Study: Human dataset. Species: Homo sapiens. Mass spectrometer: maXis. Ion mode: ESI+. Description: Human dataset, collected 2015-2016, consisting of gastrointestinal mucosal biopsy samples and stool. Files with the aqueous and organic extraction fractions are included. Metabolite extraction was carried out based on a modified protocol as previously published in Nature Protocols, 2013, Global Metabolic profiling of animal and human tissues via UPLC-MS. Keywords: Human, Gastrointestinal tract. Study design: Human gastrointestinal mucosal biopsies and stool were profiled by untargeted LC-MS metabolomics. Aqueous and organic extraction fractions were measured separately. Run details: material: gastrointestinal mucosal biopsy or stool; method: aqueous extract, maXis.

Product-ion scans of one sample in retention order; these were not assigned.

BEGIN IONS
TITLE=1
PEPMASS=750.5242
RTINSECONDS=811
95.085 9
107.083 9
121.100 10
129.050 9
131.081 10
133.098 12
135.112 16
184.067 19
199.143 12
203.174 10
266.276 11
279.262 18
292.294 13
305.279 13
361.264 84
362.267 24
364.256 14
385.268 12
387.280 100
388.286 43
390.265 19
610.512 10
END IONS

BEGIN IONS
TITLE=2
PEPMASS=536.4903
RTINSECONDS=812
92.056 4
95.087 4
96.088 4
109.089 6
202.960 4
208.242 5
234.109 4
250.245 12
252.264 7
256.067 4
256.210 4
262.246 100
262.292 4
263.251 43
264.263 12
266.265 4
280.258 20
281.253 5
317.169 4
333.103 4
336.817 5
518.479 8
END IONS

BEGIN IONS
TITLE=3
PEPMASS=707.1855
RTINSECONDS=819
184.078 100
185.080 12
224.072 11
285.016 14
286.009 9
301.067 8
355.078 22
356.082 8
356.157 6
357.074 9
358.079 7
359.036 8
361.031 6
371.115 6
372.107 7
373.104 10
429.103 6
430.105 7
431.102 7
468.311 7
503.334 7
707.185 54
END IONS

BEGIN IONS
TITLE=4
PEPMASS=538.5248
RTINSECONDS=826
236.240 3
252.271 16
253.275 3
256.265 4
264.272 100
265.275 28
282.282 18
283.284 6
520.514 3
END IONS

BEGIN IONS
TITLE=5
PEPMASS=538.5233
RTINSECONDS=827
236.241 2
252.271 13
253.275 2
264.271 100
265.274 19
282.281 17
283.282 4
END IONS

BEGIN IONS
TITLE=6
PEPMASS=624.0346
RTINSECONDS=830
393.973 3
413.974 3
455.987 4
475.995 3
477.991 7
540.006 16
541.009 3
558.018 6
622.030 100
624.036 3
END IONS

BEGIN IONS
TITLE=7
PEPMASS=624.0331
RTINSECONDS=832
289.942 2
331.954 3
393.969 4
415.972 3
455.986 3
475.993 4
477.990 4
540.005 13
558.014 6
622.029 100
624.034 4
END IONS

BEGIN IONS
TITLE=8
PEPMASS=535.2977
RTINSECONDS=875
101.036 11
147.077 12
191.028 13
237.004 12
243.111 12
267.041 11
271.107 12
284.796 12
293.158 10
334.988 10
343.205 11
355.247 17
407.371 12
408.777 10
462.058 10
487.272 11
489.385 11
492.164 14
532.844 11
533.318 14
533.361 13
535.296 100
END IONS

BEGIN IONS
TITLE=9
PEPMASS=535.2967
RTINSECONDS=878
82.896 9
123.055 7
137.127 10
166.150 11
170.044 9
174.122 9
177.154 10
190.890 11
287.095 11
315.175 7
329.982 8
341.303 10
363.764 9
367.131 8
387.782 7
445.258 8
449.219 10
532.364 7
533.304 24
533.347 17
533.379 9
535.298 100
END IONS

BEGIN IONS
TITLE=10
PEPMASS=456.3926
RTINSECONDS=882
123.075 10
124.032 9
124.992 9
159.960 9
172.108 8
172.126 12
191.162 7
193.148 8
205.036 8
205.070 7
241.190 8
287.141 8
305.089 8
321.216 7
354.093 8
377.053 11
409.278 9
429.380 7
440.366 13
454.224 8
454.391 8
456.396 100
END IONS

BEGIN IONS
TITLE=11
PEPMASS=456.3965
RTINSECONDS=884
113.035 6
116.051 7
163.997 6
171.002 6
172.129 9
184.885 7
184.909 7
184.968 6
186.975 6
191.024 6
260.080 10
278.195 6
295.733 6
309.081 6
319.071 7
324.151 8
339.898 7
345.191 9
364.010 7
413.236 9
417.180 6
456.396 100
END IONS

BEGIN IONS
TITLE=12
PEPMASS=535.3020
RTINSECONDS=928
155.059 9
162.049 9
164.067 11
164.924 12
170.962 11
176.054 9
209.082 9
215.074 11
217.070 10
223.156 11
255.236 12
271.142 9
315.149 12
327.214 11
344.025 10
365.151 9
445.262 9
532.363 10
533.318 11
533.347 13
533.457 14
535.301 100
END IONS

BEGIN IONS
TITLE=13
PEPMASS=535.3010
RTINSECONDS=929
158.960 11
187.034 10
230.108 6
260.214 6
283.080 8
313.183 7
323.025 7
329.198 6
329.238 9
361.043 9
366.146 7
367.184 6
374.206 8
397.145 7
410.985 8
419.145 7
427.788 7
481.384 9
490.252 8
532.358 7
533.322 9
535.299 100
END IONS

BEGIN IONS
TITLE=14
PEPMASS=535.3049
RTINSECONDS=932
126.024 16
146.913 17
158.966 17
162.043 15
190.890 13
238.890 15
282.105 12
314.015 15
316.185 13
337.127 12
352.219 11
365.140 13
381.126 11
395.058 16
400.266 12
415.014 13
421.213 12
449.229 14
533.307 24
533.344 19
533.467 13
535.302 100
END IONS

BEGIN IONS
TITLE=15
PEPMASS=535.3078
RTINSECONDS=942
109.111 10
134.999 13
160.963 11
164.995 10
233.075 9
242.816 10
270.955 10
288.280 9
291.801 9
301.206 11
320.223 10
342.005 10
365.144 10
373.088 9
402.136 9
449.211 9
461.212 9
532.345 10
532.480 9
533.309 20
533.354 16
535.308 100
END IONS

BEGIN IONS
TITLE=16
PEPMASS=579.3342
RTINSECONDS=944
171.990 11
184.881 12
197.037 15
243.945 14
249.129 11
254.878 11
295.159 13
309.966 12
327.222 33
373.232 13
375.057 15
375.269 12
389.239 12
399.236 14
400.039 11
402.197 14
419.151 11
442.212 15
443.190 13
493.224 15
545.288 11
579.335 100
END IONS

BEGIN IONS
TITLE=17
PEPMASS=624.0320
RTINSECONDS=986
393.969 3
455.983 3
475.992 4
477.988 6
540.005 13
541.009 2
558.016 4
622.029 100
624.034 2
END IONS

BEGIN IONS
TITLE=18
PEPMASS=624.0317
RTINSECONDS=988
393.969 4
413.975 3
415.972 2
455.986 3
475.993 4
477.988 6
540.005 12
558.015 4
622.029 100
624.033 3
END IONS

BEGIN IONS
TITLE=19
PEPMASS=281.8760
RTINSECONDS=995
113.961 31
123.026 11
153.000 19
156.864 11
156.892 16
170.865 12
172.862 22
190.873 42
199.864 11
200.865 23
206.869 16
208.883 100
209.887 11
213.887 20
218.866 23
226.890 14
231.895 17
235.869 15
236.875 16
254.889 13
259.890 14
268.960 11
END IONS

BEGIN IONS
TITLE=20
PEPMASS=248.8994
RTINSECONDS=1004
97.968 9
113.960 13
115.959 100
117.078 12
124.084 9
128.891 9
133.967 14
140.961 10
143.860 10
152.899 9
167.861 12
167.917 23
168.929 10
170.919 10
174.902 19
182.947 13
189.925 9
190.870 16
190.907 11
204.920 13
208.943 9
209.945 9
END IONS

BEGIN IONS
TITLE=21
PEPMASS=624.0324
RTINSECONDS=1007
393.968 3
455.985 3
475.993 3
477.988 5
540.004 13
558.015 4
622.028 100
END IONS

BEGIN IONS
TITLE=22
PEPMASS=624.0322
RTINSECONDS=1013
393.968 4
413.975 2
455.986 3
475.991 3
477.988 5
540.004 14
558.014 4
622.029 100
624.031 2
END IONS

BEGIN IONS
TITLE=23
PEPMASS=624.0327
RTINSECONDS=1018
393.968 3
455.986 2
475.992 3
477.988 5
540.004 12
558.013 4
622.029 100
624.032 2
END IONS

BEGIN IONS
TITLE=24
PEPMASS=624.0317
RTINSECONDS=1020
393.969 3
413.975 2
455.985 3
475.992 4
477.988 6
540.004 12
558.014 4
622.029 100
END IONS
